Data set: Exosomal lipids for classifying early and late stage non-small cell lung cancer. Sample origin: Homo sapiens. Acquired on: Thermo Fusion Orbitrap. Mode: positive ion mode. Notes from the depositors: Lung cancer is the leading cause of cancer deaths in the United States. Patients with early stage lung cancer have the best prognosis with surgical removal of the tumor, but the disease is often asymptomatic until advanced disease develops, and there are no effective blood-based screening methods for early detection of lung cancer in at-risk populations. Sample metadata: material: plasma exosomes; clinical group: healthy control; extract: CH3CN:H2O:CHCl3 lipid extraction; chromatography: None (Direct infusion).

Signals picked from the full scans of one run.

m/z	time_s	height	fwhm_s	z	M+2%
567.364	312	2.3e4	49	-	-
202.078	317	3.1e6	49	-	-
780.553	317	7.0e4	43	1	-
740.552	317	5.2e4	54	-	-
1213.485	317	4.7e4	54	-	-
223.064	317	3.7e4	151	-	-
356.070	317	3.4e4	329	-	-
386.238	317	3.3e4	189	-	-
294.240	317	3.0e4	86	-	-
460.924	317	2.9e4	173	-	-
580.494	317	2.8e4	32	-	-
766.575	317	2.6e4	49	-	-
316.212	322	3.4e6	43	-	-
388.254	322	8.9e5	70	1	-
432.280	322	8.0e5	76	1	-
344.228	322	6.4e5	38	-	-
548.504	322	5.6e5	38	1	8
786.601	322	5.4e5	97	-	-
239.149	322	2.5e5	43	-	-
195.123	322	2.4e5	81	-	-
327.201	322	2.2e5	81	1	-
371.228	322	1.6e5	43	-	-
516.302	322	1.6e5	38	1	-
560.328	322	1.6e5	43	1	-
472.275	322	1.4e5	43	-	-
553.459	322	1.3e5	70	1	-
283.175	322	1.2e5	38	-	-
604.354	322	1.2e5	43	-	-
428.249	322	1.1e5	38	-	-
521.336	322	1.1e5	38	-	-
652.500	322	1.0e5	38	-	-
161.096	322	8.7e4	38	-	-
564.447	322	8.6e4	38	-	-
608.473	322	8.5e4	38	-	-
696.526	322	7.6e4	38	-	-
476.395	322	7.5e4	38	-	-
520.421	322	7.4e4	59	-	-
167.070	322	7.0e4	32	-	-
284.295	322	6.6e4	38	-	-
301.205	322	6.1e4	32	-	-
384.223	322	5.5e4	54	-	-
474.291	322	5.0e4	54	-	-
812.616	322	4.9e4	75	-	-
257.247	322	4.4e4	76	-	-
606.546	322	3.9e4	70	-	-
430.265	322	3.7e4	119	-	-
491.374	322	3.7e4	76	-	-
311.314	322	3.7e4	65	-	-
188.128	322	3.7e4	86	-	-
186.149	322	3.7e4	27	-	-
539.162	322	3.6e4	162	-	-
357.716	322	3.6e4	146	-	-
280.263	322	3.6e4	81	-	-
518.318	322	3.5e4	113	-	-
664.603	322	3.4e4	70	-	-
692.407	322	3.4e4	70	-	-
309.279	322	3.3e4	70	-	-
538.432	322	3.2e4	27	-	-
475.415	322	3.2e4	43	-	-
317.209	322	3.1e4	108	-	-
372.347	322	3.0e4	70	-	-
580.336	322	3.0e4	124	-	-
681.495	322	3.0e4	275	-	-
535.400	322	3.0e4	167	-	-
228.232	322	3.0e4	43	-	-
474.402	322	2.9e4	22	-	-
211.169	322	2.9e4	38	-	-
299.306	322	2.9e4	86	-	-
312.326	322	2.9e4	54	-	-
903.821	322	2.8e4	92	-	-
518.322	322	2.8e4	27	-	-
283.282	328	4.7e4	76	-	-
291.195	328	3.5e4	81	-	-
609.326	328	2.9e4	129	-	-
453.188	328	2.8e4	65	-	-
1023.774	328	2.6e4	65	-	-
301.211	339	4.1e4	345	-	-
719.854	339	2.2e4	49	-	-
663.856	344	2.2e4	49	-	-
812.615	349	4.0e4	43	-	-
433.331	349	2.1e4	49	-	-
442.338	349	2.0e4	27	-	-
444.405	355	2.3e4	38	-	-
448.350	366	2.3e4	22	-	-
193.159	366	2.2e4	32	-	-
220.182	366	2.1e4	38	-	-
629.862	371	3.4e4	49	-	-
786.601	393	5.2e5	54	-	-
414.296	398	2.8e4	59	-	-
623.453	398	2.7e4	43	-	-
279.232	398	2.6e4	86	-	-
609.326	398	2.4e4	32	-	-
1009.912	403	3.6e4	108	-	-
483.377	403	2.9e4	92	-	-
433.242	403	2.5e4	65	-	-
253.143	409	3.0e4	86	-	-
359.204	409	2.8e4	86	-	-
257.247	409	2.6e4	54	-	-
843.583	409	2.2e4	54	-	-
316.212	414	3.0e6	81	-	-
397.230	420	3.3e4	286	-	-
586.353	420	3.0e4	54	-	-
458.824	420	2.5e4	38	-	-
551.381	420	2.2e4	70	-	-
648.577	430	3.0e4	65	-	-
756.554	430	2.9e4	54	-	-
816.641	430	2.7e4	43	-	-
299.314	430	2.7e4	43	-	-
453.188	430	2.6e4	81	-	-
173.449	436	1.7e5	43	-	-
744.852	436	3.4e4	135	-	-
422.882	436	3.2e4	32	-	-
780.553	441	6.2e4	43	-	-
533.205	441	3.2e4	329	-	-
697.849	441	2.9e4	70	-	-
698.791	441	2.7e4	86	-	-
185.117	441	2.4e4	49	-	-
521.343	452	2.8e4	75	-	-
316.212	457	4.4e6	43	-	-
786.601	457	8.6e5	75	-	-
810.601	457	2.9e5	210	-	-
876.802	457	1.8e5	43	-	-
503.325	457	1.5e5	135	-	-
906.711	457	1.4e5	22	-	-
1000.789	457	1.1e5	27	-	-
416.228	457	1.0e5	172	-	-
780.552	457	9.5e4	97	1	-
848.771	457	7.8e4	22	-	-
739.650	457	5.9e4	81	-	-
896.770	457	5.8e4	119	-	-
785.653	457	4.9e4	75	-	-
664.603	457	4.6e4	81	-	-
903.821	457	4.6e4	92	-	-
814.688	457	4.5e4	291	1	-
601.440	457	4.5e4	173	-	-
557.413	457	4.4e4	97	-	-
831.805	457	4.0e4	119	-	-
527.905	457	3.6e4	22	-	-
352.321	457	3.4e4	32	-	-
804.551	457	3.1e4	129	-	-
525.374	473	4.5e4	75	-	-
734.570	473	4.0e4	70	-	-
299.306	473	3.9e4	92	-	-
442.338	473	3.6e4	49	-	-
474.291	479	3.7e4	140	-	-
692.407	479	3.6e4	108	-	-
467.244	479	3.5e4	70	-	-
540.535	479	3.2e4	49	-	-
161.096	484	1.4e5	97	-	-
483.377	484	5.5e4	124	-	-
465.143	484	5.0e4	113	-	-
199.133	484	3.9e4	135	-	-
317.209	484	3.9e4	43	-	-
504.328	484	3.9e4	200	-	-
281.211	484	3.7e4	54	-	-
372.105	484	3.5e4	135	-	-
318.217	484	3.3e4	216	-	-
223.064	484	3.2e4	38	-	-
442.290	490	5.4e4	129	-	-
203.184	490	4.7e4	189	-	-
227.128	490	4.2e4	140	-	-
663.855	490	3.8e4	70	-	-
188.128	490	3.6e4	199	-	-
643.417	490	3.6e4	54	-	-
333.204	490	3.5e4	38	-	-
357.716	490	3.0e4	97	-	-
570.458	490	2.9e4	92	-	-
780.554	495	8.9e4	92	1	-
593.944	495	4.7e4	307	-	-
223.096	495	4.6e4	178	-	-
393.755	495	4.4e4	27	-	-
612.181	495	4.4e4	54	-	-
527.905	495	4.2e4	48	-	-
286.201	495	4.0e4	135	-	-
513.387	495	3.8e4	65	-	-
299.314	495	3.7e4	75	-	-
283.207	495	3.6e4	54	-	-
766.575	495	3.5e4	108	-	-
606.546	495	3.5e4	86	-	-
685.207	495	3.5e4	38	-	-
624.236	495	3.4e4	200	-	-
186.149	495	3.4e4	81	-	-
384.223	495	3.2e4	32	-	-
430.265	495	3.2e4	119	-	-
772.585	495	3.0e4	65	-	-
437.374	495	2.7e4	65	-	-
316.212	500	3.7e6	102	-	-
167.070	500	1.0e5	156	-	-
812.616	500	5.2e4	113	-	-
318.219	500	5.0e4	97	-	-
220.146	500	3.9e4	151	-	-
760.219	500	3.9e4	146	-	-
683.490	500	3.5e4	140	-	-
332.207	500	3.3e4	102	-	-
461.364	500	3.3e4	75	-	-
562.343	506	4.8e4	54	-	-
274.274	506	3.8e4	92	-	-
185.117	506	3.7e4	75	-	-
229.272	506	3.6e4	113	-	-
193.159	511	3.3e4	70	-	-
